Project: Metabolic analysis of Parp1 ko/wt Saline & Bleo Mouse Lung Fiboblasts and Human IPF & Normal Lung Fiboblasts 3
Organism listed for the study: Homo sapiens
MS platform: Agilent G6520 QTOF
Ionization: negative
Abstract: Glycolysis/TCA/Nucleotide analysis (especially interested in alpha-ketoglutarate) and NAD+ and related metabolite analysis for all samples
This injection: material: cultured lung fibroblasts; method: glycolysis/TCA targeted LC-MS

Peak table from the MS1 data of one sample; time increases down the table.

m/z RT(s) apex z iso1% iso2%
339.030 728 6.6e2 - - -
345.089 730 1.0e3 - - -
199.803 730 5.1e2 - - -
262.064 731 5.0e2 - - -
225.076 732 5.8e2 - - -
132.900 732 5.4e2 - - -
135.033 733 5.2e2 - - -
195.810 734 8.1e2 - - -
330.917 734 5.8e2 - - -
276.048 735 7.4e2 - - -
223.022 735 6.8e2 - - -
281.246 737 8.2e2 - - -
316.063 737 7.0e2 - - -
118.969 739 6.2e2 - - -
755.984 740 1.1e3 - - -
939.999 740 8.0e2 - - -
271.156 742 5.7e2 - - -
177.035 743 7.2e2 - - -
235.180 743 6.7e2 - - -
174.991 743 5.9e2 - - -
271.083 744 6.3e2 - - -
195.031 745 1.0e3 - - -
263.055 745 1.0e3 - - -
132.899 745 8.0e2 - - -
121.034 745 7.5e2 - - -
388.131 745 5.5e2 - - -
199.805 745 4.9e2 - - -
270.939 746 5.3e2 - - -
94.924 748 5.2e2 - - -
199.169 749 5.7e2 - - -
257.821 749 5.1e2 - - -
173.955 749 4.9e2 - - -
92.927 750 8.2e2 - - -
208.070 750 7.9e2 - - -
882.024 750 5.9e2 - - -
417.068 751 6.7e2 - - -
728.997 752 5.5e2 - - -
423.088 754 5.6e2 - - -
581.955 755 8.3e2 - - -
1007.994 755 6.4e2 - - -
347.090 755 5.4e2 - - -
115.040 756 5.0e2 - - -
299.001 758 9.4e2 - - -
269.245 759 5.3e2 - - -
263.052 760 9.7e2 - - -
129.089 760 6.7e2 - - -
174.990 760 6.4e2 - - -
270.935 760 5.6e2 - - -
325.017 761 7.8e2 - - -
581.955 761 7.0e2 - - -
199.803 762 7.6e2 - - -
129.092 762 6.6e2 - - -
288.908 762 4.8e2 - - -
142.020 765 9.9e2 - - -
192.958 765 5.6e2 - - -
884.006 765 5.4e2 - - -
305.022 766 8.9e2 - - -
978.976 766 6.4e2 - - -
250.979 766 5.2e2 - - -
982.406 766 4.9e2 - - -
227.203 767 7.9e2 - - -
286.913 769 8.3e2 - - -
152.938 769 6.7e2 - - -
121.031 771 9.8e2 - - -
173.957 772 6.9e2 - - -
909.055 772 5.8e2 - - -
388.133 772 5.1e2 - - -
1005.971 774 9.1e2 - - -
983.994 775 9.9e2 - - -
129.091 775 8.4e2 - - -
174.954 775 7.8e2 - - -
262.063 775 6.2e2 - - -
235.181 775 5.9e2 - - -
132.899 778 6.2e2 - - -
157.086 778 5.5e2 - - -
388.126 778 4.9e2 - - -
276.050 779 6.2e2 - - -
347.090 779 5.0e2 - - -
192.069 780 5.2e2 - - -
982.294 781 8.3e2 - - -
130.086 781 6.9e2 - - -
470.257 782 6.3e2 - - -
339.032 782 6.0e2 - - -
208.073 782 5.2e2 - - -
209.934 782 5.2e2 - - -
176.983 785 9.5e2 - - -
270.939 785 7.1e2 - - -
208.069 786 8.3e2 - - -
417.071 787 5.7e2 - - -
709.936 787 5.4e2 - - -
195.033 788 6.9e2 - - -
250.043 788 5.7e2 - - -
276.047 788 5.4e2 - - -
325.015 790 6.7e2 - - -
160.841 790 6.0e2 - - -
339.031 791 5.4e2 - - -
347.088 791 5.1e2 - - -
235.180 793 7.9e2 - - -
174.990 793 6.6e2 - - -
435.083 793 6.0e2 - - -
